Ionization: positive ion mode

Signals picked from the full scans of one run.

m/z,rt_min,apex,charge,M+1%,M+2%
269.080,7.76,8.2e1,-,-,-
161.130,7.77,2.5e2,1,16,-
482.227,7.77,2.2e2,1,41,-
238.062,7.77,1.0e2,-,-,-
269.084,7.77,9.1e1,-,-,-
197.151,7.78,1.0e2,-,-,-
549.298,7.99,9.5e1,-,-,-
158.961,8.10,1.2e2,-,-,-
158.961,8.62,1.2e2,-,-,-
418.220,9.00,1.2e2,-,-,-
404.205,9.23,9.6e1,-,-,-
432.233,9.24,2.5e2,1,34,-
387.174,9.26,7.1e2,1,28,-
418.217,9.26,1.4e2,1,38,-
105.069,9.26,1.1e2,1,14,-
409.159,9.26,9.4e1,-,-,-
415.204,10.22,1.0e2,-,-,-
460.266,10.23,1.1e2,1,39,-
415.209,10.24,1.1e2,-,-,-
476.268,10.31,7.8e1,-,-,-
699.350,10.43,1.3e2,1,40,26
335.257,10.45,8.9e1,-,-,-
353.264,10.47,3.4e2,1,24,-
497.301,10.47,9.1e1,-,-,-
731.275,10.48,7.6e1,-,-,-
659.350,10.49,8.1e1,-,-,-
367.141,10.49,8.0e1,-,-,-
476.271,10.58,2.2e2,-,-,-
518.316,10.64,6.6e2,1,29,-
520.285,10.64,1.1e2,-,-,-
730.275,10.72,8.7e1,1,48,-
353.265,10.74,2.5e2,-,-,-
158.962,10.87,7.4e1,-,-,-
519.319,10.88,1.4e2,-,-,-
158.960,10.88,8.2e1,-,-,-
479.285,11.06,8.0e1,-,-,-
277.213,11.11,3.3e2,-,-,-
579.274,11.16,8.1e1,-,-,-
522.294,11.27,1.5e2,-,-,-
505.250,11.28,9.5e1,1,34,-
333.239,11.30,3.5e2,-,-,-
469.226,11.31,8.9e1,1,24,-
337.268,11.31,7.7e1,-,-,-
520.325,11.39,2.6e3,1,30,-
579.275,11.44,1.4e2,1,39,-
560.378,11.46,1.3e2,-,-,-
546.356,11.47,9.0e1,-,-,-
261.220,11.47,8.7e1,1,23,-
497.304,11.48,1.1e2,1,29,8
532.342,11.48,9.8e1,-,-,-
354.269,11.48,9.6e1,-,-,-
537.292,11.48,1.6e2,1,42,-
522.287,11.50,2.2e2,-,-,-
523.281,11.50,7.2e1,-,-,-
469.224,11.53,7.5e1,-,-,-
478.283,11.58,1.2e3,1,27,-
487.238,11.62,2.0e2,1,32,20
469.228,11.64,1.0e2,-,-,-
335.256,11.64,2.3e2,1,29,-
560.371,11.66,1.2e2,1,37,-
537.295,11.70,2.0e2,1,32,-
353.264,11.71,5.0e2,1,26,-
261.221,11.72,1.1e2,-,-,-
337.270,11.84,9.5e1,-,-,-
279.229,11.85,1.4e2,-,-,-
522.276,11.87,9.9e1,1,30,-
357.260,11.98,8.1e1,-,-,-
335.266,12.03,2.2e2,-,-,-
357.256,12.04,8.6e1,-,-,-
336.286,12.05,9.7e1,-,-,-
528.405,12.08,9.6e1,-,-,-
498.381,12.08,8.2e1,-,-,-
484.376,12.12,1.8e2,1,28,-
445.307,12.13,1.4e2,-,-,-
423.326,12.13,8.2e1,-,-,-
401.283,12.13,2.1e2,-,-,-
440.352,12.13,1.7e2,1,29,-
357.258,12.13,1.6e2,1,19,-
379.303,12.13,1.5e2,-,-,-
410.345,12.13,1.3e2,-,-,-
396.331,12.13,1.2e2,-,-,-
468.381,12.13,1.1e2,-,-,-
313.235,12.13,7.4e1,-,-,-
396.325,12.14,1.3e2,-,-,-
335.273,12.15,2.5e2,-,-,-
424.356,12.15,1.7e2,1,25,-
380.330,12.16,2.0e2,-,-,-
366.318,12.16,1.1e2,-,-,-
454.287,12.20,5.8e2,1,28,-
277.183,12.24,8.6e1,-,-,-
496.329,12.26,1.4e3,1,31,-
522.346,12.33,4.7e2,1,30,-
523.351,12.51,9.4e1,-,-,-
480.304,12.53,1.1e2,-,-,-
522.345,12.59,6.3e2,1,27,7
873.511,13.06,8.8e1,1,62,-
531.395,13.07,1.6e2,1,44,-
873.502,13.07,9.8e1,1,56,-
895.484,13.07,7.9e1,1,47,-
465.216,13.07,9.3e1,2,47,-
895.497,13.07,7.8e1,-,-,-
337.270,13.09,1.9e2,1,33,-
465.257,13.46,9.7e1,-,-,-
447.249,13.53,9.7e1,-,-,-
312.260,13.63,1.1e2,-,-,-
337.269,13.67,7.1e1,-,-,-
340.354,13.69,8.7e1,-,-,-
311.253,13.71,5.8e2,-,-,-
312.262,13.71,1.3e2,1,16,-
483.268,13.71,9.1e1,-,-,-
465.255,13.73,2.2e2,-,-,-
447.245,13.73,1.7e2,-,-,-
312.259,13.75,1.4e2,-,-,-
539.179,13.75,1.1e2,-,-,-
539.185,13.76,1.2e2,-,-,-
505.247,13.76,1.1e2,-,-,-
336.323,13.77,1.7e2,-,-,-
340.356,13.77,8.1e1,-,-,-
524.369,13.79,7.4e1,-,-,-
524.365,13.85,1.4e2,-,-,-
139.987,13.92,7.9e1,-,-,-
337.272,14.12,8.1e1,-,-,-
352.318,14.16,3.0e2,1,23,-
279.225,14.20,7.8e2,-,-,-
335.148,14.20,3.5e2,-,-,-
280.234,14.20,1.8e2,-,-,-
337.146,14.21,1.4e2,1,24,-
261.220,14.21,8.0e1,-,-,-
139.988,14.23,8.1e1,-,-,-
271.085,14.24,8.1e1,-,-,-
733.439,14.26,4.4e2,1,40,12
497.304,14.26,1.5e2,1,37,-
756.509,14.26,1.2e2,1,46,-
335.256,14.26,9.9e1,-,-,-
385.189,14.26,8.6e1,-,-,-
739.418,14.26,8.4e1,2,75,-
531.395,14.27,6.3e2,1,40,-
711.456,14.27,4.2e2,1,43,12
549.406,14.27,2.7e2,1,40,9
728.483,14.27,1.6e2,1,47,-
384.186,14.27,1.5e2,2,48,-
384.191,14.27,1.5e2,2,50,-
465.258,14.33,1.8e2,-,-,-
672.415,14.33,9.9e1,1,51,-
633.409,14.33,3.0e2,1,48,15
615.394,14.33,1.4e2,-,-,-
600.405,14.34,9.6e2,1,45,-
599.400,14.34,3.2e2,-,-,-
617.409,14.34,2.6e2,1,46,-
616.401,14.34,1.8e2,-,-,-
633.402,14.35,2.8e2,1,51,16
139.987,14.39,8.8e1,-,-,-
447.245,14.44,1.9e2,-,-,-
256.260,14.67,4.0e2,1,25,-
737.349,14.69,8.5e1,-,-,-
637.294,14.70,1.1e3,1,35,10
654.323,14.70,2.1e2,1,38,-
682.352,14.70,1.7e2,1,39,-
659.277,14.70,1.6e2,1,32,-
636.286,14.70,7.4e1,-,-,-
731.420,14.71,1.5e2,1,47,-
529.381,14.71,1.5e2,1,42,-
726.467,14.72,1.1e2,-,-,-
466.260,14.77,9.6e1,-,-,-
447.245,14.78,3.5e2,-,-,-
270.094,14.79,8.7e1,-,-,-
448.248,14.82,9.2e1,-,-,-
448.252,14.85,8.6e1,-,-,-
311.254,14.86,1.2e2,-,-,-
243.884,14.86,7.4e1,-,-,-
465.255,14.87,3.4e2,-,-,-
539.183,14.87,1.2e2,1,36,-
541.191,14.87,1.0e2,-,-,-
270.092,14.89,8.1e1,-,-,-
141.982,14.90,7.1e1,-,-,-
282.275,14.92,3.3e2,-,-,-
283.284,14.92,7.6e1,-,-,-
143.959,14.95,9.6e1,-,-,-
448.244,14.98,7.9e1,-,-,-
354.333,15.02,2.1e2,1,29,-
505.248,15.02,1.7e2,-,-,-
336.320,15.03,1.1e2,-,-,-
539.189,15.03,1.1e2,-,-,-
376.310,15.03,8.5e1,-,-,-
337.163,15.04,3.6e2,-,-,-
339.160,15.04,1.6e2,1,26,-
282.281,15.04,9.6e1,-,-,-
141.981,15.11,1.1e2,-,-,-
140.995,15.11,9.5e1,-,-,-
143.961,15.12,1.2e2,-,-,-
100.507,15.14,2.3e2,-,-,-
465.260,15.14,1.2e2,-,-,-
113.015,15.14,1.0e2,-,-,-
308.292,15.15,1.6e2,-,-,-
243.885,15.15,9.8e1,-,-,-
313.270,15.16,1.9e2,-,-,-
112.517,15.16,9.8e1,-,-,-
111.014,15.17,8.2e2,-,-,-
112.014,15.17,4.3e2,-,-,-
139.987,15.20,2.2e2,-,-,-
313.268,15.20,1.6e2,-,-,-
143.960,15.20,1.1e2,-,-,-
111.520,15.22,1.6e2,-,-,-
313.270,15.25,1.7e2,-,-,-
591.249,15.28,3.0e2,-,-,-
591.253,15.29,2.6e2,-,-,-
589.233,15.31,2.2e2,1,41,-
541.198,15.31,7.7e1,-,-,-
141.983,15.33,1.0e2,-,-,-
113.016,15.33,9.0e1,-,-,-
140.993,15.33,8.4e1,-,-,-
593.262,15.36,2.9e3,1,37,10
592.258,15.36,2.2e2,-,-,-
243.885,15.37,8.7e1,-,-,-
184.985,15.39,1.3e2,-,-,-
507.262,15.40,1.6e2,1,31,-
334.309,15.46,1.3e2,-,-,-
243.882,15.56,7.3e1,-,-,-
593.266,15.62,1.1e2,-,-,-
600.410,15.63,7.3e1,-,-,-
617.413,15.64,7.3e1,1,43,-
406.322,15.64,1.7e2,-,-,-
339.343,15.64,8.8e1,-,-,-
338.338,15.72,3.7e2,-,-,-
406.326,15.72,2.5e2,1,29,-
384.345,15.73,1.4e2,-,-,-
313.269,15.73,7.5e1,-,-,-
397.213,15.83,1.4e2,-,-,-
395.216,15.84,2.6e2,-,-,-
507.261,15.84,8.5e1,-,-,-
396.225,15.84,7.2e1,-,-,-
608.597,15.86,7.1e1,-,-,-
139.988,15.95,8.5e1,-,-,-
338.343,15.99,8.6e1,-,-,-
937.570,16.00,7.6e1,1,53,24
285.295,16.01,2.6e2,-,-,-
552.538,16.02,7.4e1,-,-,-
617.416,16.04,9.0e1,1,46,-
600.414,16.05,1.3e2,-,-,-
580.576,16.05,7.4e1,-,-,-
634.613,16.05,7.1e1,-,-,-
228.195,16.06,7.1e1,-,-,-
310.281,16.07,2.2e3,-,-,-
367.280,16.07,6.5e2,1,25,-
349.272,16.07,1.7e2,-,-,-
311.305,16.08,1.2e3,1,16,-
293.281,16.08,2.7e2,1,21,-
310.729,16.08,1.9e2,-,-,-
619.601,16.08,1.7e2,-,-,-
389.263,16.08,1.2e2,-,-,-
310.808,16.08,1.2e2,-,-,-
620.595,16.13,8.2e1,-,-,-
594.582,16.18,7.6e1,-,-,-
580.571,16.20,7.7e1,-,-,-
338.335,16.22,1.2e2,1,19,-
320.304,16.22,1.2e2,-,-,-
290.208,16.22,1.0e2,-,-,-
268.227,16.22,7.8e1,-,-,-
337.325,16.23,4.5e2,-,-,-
319.295,16.23,4.5e2,-,-,-
566.558,16.24,7.3e1,-,-,-
620.597,16.25,7.3e1,1,62,-
578.552,16.26,7.6e1,-,-,-
633.141,16.30,1.8e2,1,56,41
628.187,16.30,1.1e2,1,61,48
656.210,16.30,7.7e1,-,-,-
562.529,16.30,7.4e1,-,-,-
144.982,16.32,8.0e1,-,-,-
606.585,16.33,8.2e1,-,-,-
607.283,16.35,1.5e2,-,-,-
564.538,16.35,7.6e1,-,-,-
566.549,16.37,7.1e1,-,-,-
592.569,16.38,7.3e1,-,-,-
594.584,16.45,9.0e1,-,-,-
101.070,16.50,1.7e2,-,-,-
324.324,16.58,2.4e2,-,-,-
144.982,16.60,9.0e1,-,-,-
608.596,16.63,8.0e1,-,-,-
436.343,16.69,9.3e1,1,35,-
413.258,16.70,9.8e2,1,28,-
391.279,16.70,7.5e2,1,27,-
803.531,16.70,2.7e2,1,52,16
149.022,16.70,2.3e2,1,7,-
429.241,16.70,8.3e1,-,-,-
167.032,16.71,7.3e1,-,-,-
393.293,16.73,2.9e2,1,27,-
371.308,16.74,8.6e1,-,-,-
580.565,16.89,7.5e1,-,-,-
620.597,16.92,7.4e1,-,-,-
391.280,16.92,7.2e1,-,-,-
536.156,16.93,1.0e2,-,-,-
608.590,16.93,7.3e1,-,-,-
648.628,16.99,7.1e1,-,-,-
250.175,17.02,2.4e2,1,20,-
360.323,17.03,1.1e2,-,-,-
406.320,17.04,6.5e2,-,-,-
266.169,17.04,2.0e2,-,-,-
407.330,17.04,1.7e2,-,-,-
374.303,17.04,8.2e1,-,-,-
675.660,17.05,5.6e3,1,44,11
339.320,17.05,2.5e3,-,-,-
338.876,17.05,2.2e3,-,-,-
321.307,17.05,9.9e2,-,-,-
338.610,17.05,5.4e2,-,-,-
339.863,17.05,3.9e2,-,-,-
322.317,17.05,2.8e2,-,-,-
697.647,17.05,2.0e2,1,62,-
954.600,17.05,2.0e2,1,66,-
303.302,17.05,1.3e2,-,-,-
268.260,17.05,7.2e1,-,-,-
959.554,17.06,4.8e2,1,59,24
228.193,17.06,2.4e2,-,-,-
312.322,17.06,5.5e2,1,25,-
649.651,17.06,8.4e1,-,-,-
594.579,17.07,7.3e1,-,-,-
144.982,17.09,7.6e1,-,-,-
662.639,17.09,7.6e1,-,-,-
634.618,17.11,8.2e1,-,-,-
568.565,17.11,8.1e1,-,-,-
616.565,17.11,7.9e1,-,-,-
650.644,17.11,7.4e1,-,-,-
646.606,17.12,7.8e1,-,-,-
606.588,17.12,9.6e1,-,-,-
582.579,17.12,7.6e1,-,-,-
604.567,17.13,8.4e1,-,-,-
648.621,17.14,8.3e1,-,-,-
636.628,17.15,8.3e1,-,-,-
624.621,17.15,7.6e1,-,-,-
592.568,17.17,9.2e1,-,-,-
578.555,17.17,7.9e1,-,-,-
578.546,17.17,8.0e1,-,-,-
620.595,17.18,9.7e1,-,-,-
594.582,17.18,9.0e1,-,-,-
609.596,17.18,7.7e1,-,-,-
602.555,17.19,7.2e1,-,-,-
590.550,17.20,8.5e1,-,-,-
605.556,17.20,7.7e1,-,-,-
635.612,17.20,7.6e1,-,-,-
674.640,17.21,7.3e1,-,-,-
550.518,17.21,7.3e1,-,-,-
562.520,17.21,7.1e1,-,-,-
608.598,17.22,1.1e2,-,-,-
607.580,17.22,7.5e1,-,-,-
619.576,17.22,7.3e1,-,-,-
632.598,17.23,9.2e1,-,-,-
564.538,17.23,8.9e1,-,-,-
664.651,17.23,7.6e1,-,-,-
638.631,17.23,7.6e1,-,-,-
621.587,17.23,7.6e1,-,-,-
648.626,17.24,7.7e1,-,-,-
672.611,17.28,7.2e1,-,-,-
736.539,17.29,1.2e2,-,-,-
624.621,17.29,7.4e1,-,-,-
764.521,17.30,7.8e2,1,46,-
663.445,17.30,4.3e2,1,48,-
742.490,17.30,2.1e2,1,55,-
747.510,17.30,1.4e2,1,56,-
680.476,17.30,1.2e2,-,-,-
750.509,17.31,1.5e3,1,51,14
708.499,17.31,8.7e2,1,44,14
685.426,17.31,5.2e2,1,49,-
763.507,17.31,4.7e2,-,-,-
694.487,17.31,4.6e2,1,51,-
742.483,17.31,2.5e2,1,48,-
650.640,17.31,8.8e1,-,-,-
662.631,17.31,7.4e1,-,-,-
737.544,17.33,8.1e1,-,-,-
660.625,17.34,7.9e1,-,-,-
620.594,17.34,9.2e1,-,-,-
576.533,17.34,7.1e1,-,-,-
622.610,17.35,1.1e2,-,-,-
618.585,17.38,8.8e1,-,-,-
648.618,17.38,8.3e1,-,-,-
648.628,17.39,8.1e1,-,-,-
566.557,17.39,8.0e1,-,-,-
638.637,17.39,7.5e1,1,43,-
623.609,17.39,8.2e1,-,-,-
636.629,17.40,8.3e1,-,-,-
605.567,17.40,7.2e1,-,-,-
662.633,17.41,8.0e1,-,-,-
678.664,17.41,7.1e1,-,-,-
578.549,17.43,9.5e1,-,-,-
352.354,17.45,9.2e1,-,-,-
550.521,17.45,7.6e1,-,-,-
646.610,17.45,9.2e1,-,-,-
607.578,17.45,8.1e1,-,-,-
620.597,17.48,9.8e1,-,-,-
606.583,17.49,9.7e1,-,-,-
648.610,17.49,9.0e1,1,66,-
797.504,17.50,1.2e3,1,48,-
792.548,17.50,3.4e2,1,47,-
813.484,17.50,1.1e2,-,-,-
592.566,17.50,1.0e2,-,-,-
662.646,17.50,7.6e1,-,-,-
624.614,17.51,8.4e1,-,-,-
590.549,17.51,7.3e1,-,-,-
596.589,17.52,8.8e1,-,-,-
578.560,17.52,7.8e1,-,-,-
618.580,17.54,9.0e1,-,-,-
650.638,17.54,8.8e1,-,-,-
